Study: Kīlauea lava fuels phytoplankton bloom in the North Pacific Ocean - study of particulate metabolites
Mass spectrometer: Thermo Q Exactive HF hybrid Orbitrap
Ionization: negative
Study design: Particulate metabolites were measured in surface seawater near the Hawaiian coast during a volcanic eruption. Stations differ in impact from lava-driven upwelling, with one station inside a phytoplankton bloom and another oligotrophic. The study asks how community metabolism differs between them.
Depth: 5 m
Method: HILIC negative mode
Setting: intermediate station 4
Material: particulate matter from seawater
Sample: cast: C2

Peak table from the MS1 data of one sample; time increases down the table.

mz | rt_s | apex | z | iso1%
157.1227 | 911 | 2.9e5 | - | -
210.0593 | 911 | 2.2e5 | - | -
550.7438 | 911 | 1.8e5 | - | -
278.8805 | 911 | 1.2e5 | - | -
152.0346 | 911 | 1.1e5 | - | -
218.9051 | 912 | 1.1e5 | - | -
548.7464 | 913 | 3.5e5 | - | -
92.0495 | 913 | 1.8e5 | - | -
532.7693 | 914 | 1.6e5 | - | -
87.0077 | 914 | 1.2e5 | - | -
138.9369 | 916 | 9.7e4 | - | -
211.2821 | 916 | 7.1e4 | - | -
256.2366 | 918 | 1.5e5 | - | -
61.0169 | 919 | 3.1e5 | - | -
428.8100 | 919 | 1.3e5 | - | -
308.0486 | 919 | 9.8e4 | - | -
249.9705 | 920 | 1.5e5 | - | -
228.0702 | 920 | 9.4e4 | - | -
283.6297 | 920 | 6.4e4 | - | -
115.0391 | 921 | 1.4e5 | - | -
336.8594 | 921 | 1.3e5 | - | -
102.9875 | 921 | 9.4e4 | - | -
60.9475 | 922 | 2.0e5 | - | -
96.9081 | 922 | 1.1e5 | - | -
107.0353 | 923 | 2.8e5 | - | -
61.0359 | 923 | 1.8e5 | - | -
61.0273 | 923 | 1.6e5 | - | -
138.0188 | 923 | 1.2e5 | - | -
61.0101 | 924 | 1.1e5 | - | -
60.8721 | 924 | 1.0e5 | - | -
61.1147 | 925 | 3.1e5 | - | -
434.8146 | 925 | 2.9e5 | - | -
214.8326 | 926 | 1.2e5 | - | -
105.9350 | 926 | 5.8e4 | - | -
60.9741 | 927 | 1.2e5 | - | -
97.0092 | 927 | 2.7e5 | - | -
176.9328 | 927 | 9.0e4 | - | -
232.8832 | 927 | 6.8e4 | - | -
214.0807 | 928 | 2.4e5 | - | -
108.9364 | 928 | 1.0e5 | - | -
218.9051 | 928 | 9.1e4 | - | -
133.0134 | 929 | 8.0e4 | - | -
76.9689 | 930 | 3.2e5 | - | -
549.7481 | 930 | 6.7e4 | - | -
450.7932 | 931 | 3.6e5 | - | -
149.0084 | 931 | 2.1e5 | - | -
128.0344 | 932 | 7.4e4 | - | -
198.9188 | 933 | 7.5e4 | - | -
114.9351 | 934 | 3.4e5 | - | -
156.9262 | 935 | 6.6e4 | - | -
154.9127 | 935 | 4.9e4 | - | -
61.0023 | 936 | 2.6e5 | - | -
61.0273 | 936 | 1.8e5 | - | -
570.7281 | 936 | 1.0e5 | - | -
428.8099 | 936 | 9.0e4 | - | -
60.9672 | 937 | 2.4e5 | - | -
171.9100 | 937 | 9.2e4 | - | -
451.7789 | 938 | 9.9e4 | - | -
518.7384 | 938 | 9.8e4 | - | -
97.0093 | 938 | 9.6e4 | - | -
96.9765 | 939 | 1.5e5 | - | -
390.8115 | 939 | 5.9e4 | - | -
103.0390 | 940 | 1.0e5 | - | -
129.0911 | 942 | 1.3e5 | - | -
334.8362 | 943 | 1.8e5 | - | -
105.9349 | 943 | 8.4e4 | - | -
164.9345 | 943 | 6.7e4 | - | -
125.8992 | 944 | 2.9e5 | - | -
257.8453 | 944 | 9.2e4 | - | -
260.8399 | 944 | 1.9e5 | - | -
171.1384 | 944 | 1.1e5 | - | -
197.8851 | 945 | 2.8e5 | - | -
227.7850 | 946 | 1.2e5 | - | -
450.7780 | 947 | 1.5e5 | - | -
401.8001 | 947 | 1.1e5 | - | -
129.0547 | 947 | 8.6e4 | - | -
194.8906 | 948 | 1.8e5 | - | -
261.8358 | 948 | 1.4e5 | - | -
292.8435 | 948 | 1.4e5 | - | -
60.9739 | 948 | 1.3e5 | - | -
342.8255 | 948 | 1.2e5 | - | -
61.0084 | 948 | 1.0e5 | - | -
586.7055 | 948 | 6.1e4 | - | -
214.0814 | 949 | 2.6e5 | - | -
192.9099 | 950 | 6.5e4 | - | -
205.1595 | 951 | 2.9e5 | - | -
341.8271 | 951 | 2.0e5 | - | -
466.7568 | 952 | 1.1e5 | - | -
488.7389 | 952 | 8.6e4 | - | -
300.8320 | 952 | 8.6e4 | - | -
198.8808 | 953 | 1.0e5 | - | -
180.8821 | 953 | 7.3e4 | - | -
462.7661 | 953 | 6.4e4 | - | -
333.8386 | 954 | 1.5e5 | - | -
241.8510 | 954 | 1.0e5 | - | -
228.0700 | 955 | 8.7e4 | - | -
87.0077 | 955 | 8.4e4 | - | -
106.0400 | 956 | 3.6e5 | - | -
156.8941 | 956 | 2.7e5 | - | -
338.7958 | 956 | 9.3e4 | - | -
